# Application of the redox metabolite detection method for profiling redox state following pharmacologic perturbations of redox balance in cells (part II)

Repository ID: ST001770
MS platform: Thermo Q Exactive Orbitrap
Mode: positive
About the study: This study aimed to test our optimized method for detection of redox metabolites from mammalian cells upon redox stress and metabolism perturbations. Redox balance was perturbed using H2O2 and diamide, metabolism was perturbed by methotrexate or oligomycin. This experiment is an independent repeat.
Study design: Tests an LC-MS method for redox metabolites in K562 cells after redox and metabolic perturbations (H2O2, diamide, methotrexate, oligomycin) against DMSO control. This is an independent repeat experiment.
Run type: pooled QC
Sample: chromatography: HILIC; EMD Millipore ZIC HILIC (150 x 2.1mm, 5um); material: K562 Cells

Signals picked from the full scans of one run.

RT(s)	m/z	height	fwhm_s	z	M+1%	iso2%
10	157.134	2.9e6	15	-	-	-
17	139.123	5.1e6	57	-	-	-
22	149.013	2.1e5	95	-	-	-
25	130.159	3.7e6	7	-	-	-
25	157.134	2.7e6	7	-	-	-
26	74.096	2.3e7	33	-	-	-
28	144.982	1.2e6	95	-	-	-
34	157.134	2.5e6	24	-	-	-
46	128.953	3.8e5	45	-	-	-
52	130.159	4.5e6	34	-	-	-
56	74.096	1.4e7	12	-	-	-
74	122.071	3.2e5	21	-	-	-
74	136.087	1.9e5	23	-	-	-
74	108.056	1.8e5	36	-	-	-
78	74.097	1.3e7	9	-	-	-
85	74.096	1.4e7	32	-	-	-
91	237.196	5.8e5	99	-	-	-
98	930.424	9.0e5	6	-	-	-
98	577.518	6.3e5	9	1	38	-
98	538.519	5.2e5	11	-	-	-
98	339.289	4.2e5	9	-	-	-
98	603.534	3.7e5	9	-	-	-
98	838.557	3.7e5	11	-	-	-
98	836.541	3.0e5	11	-	-	-
98	880.586	2.7e5	9	-	-	-
98	774.540	2.5e5	13	1	66	-
98	520.508	2.2e5	11	-	-	-
100	808.583	6.9e6	13	1	51	-
100	436.341	5.9e6	11	1	28	-
100	806.568	4.7e6	11	1	55	-
100	391.283	4.0e6	11	1	27	-
100	834.599	4.0e6	13	1	48	-
100	810.598	3.5e6	13	1	47	-
100	832.583	2.9e6	11	1	55	-
100	744.552	2.0e6	15	1	46	-
100	149.023	1.5e6	13	-	-	-
100	792.587	1.4e6	13	1	45	-
100	794.602	1.3e6	13	1	40	27
100	768.587	1.3e6	15	1	44	-
100	724.526	1.2e6	13	1	42	17
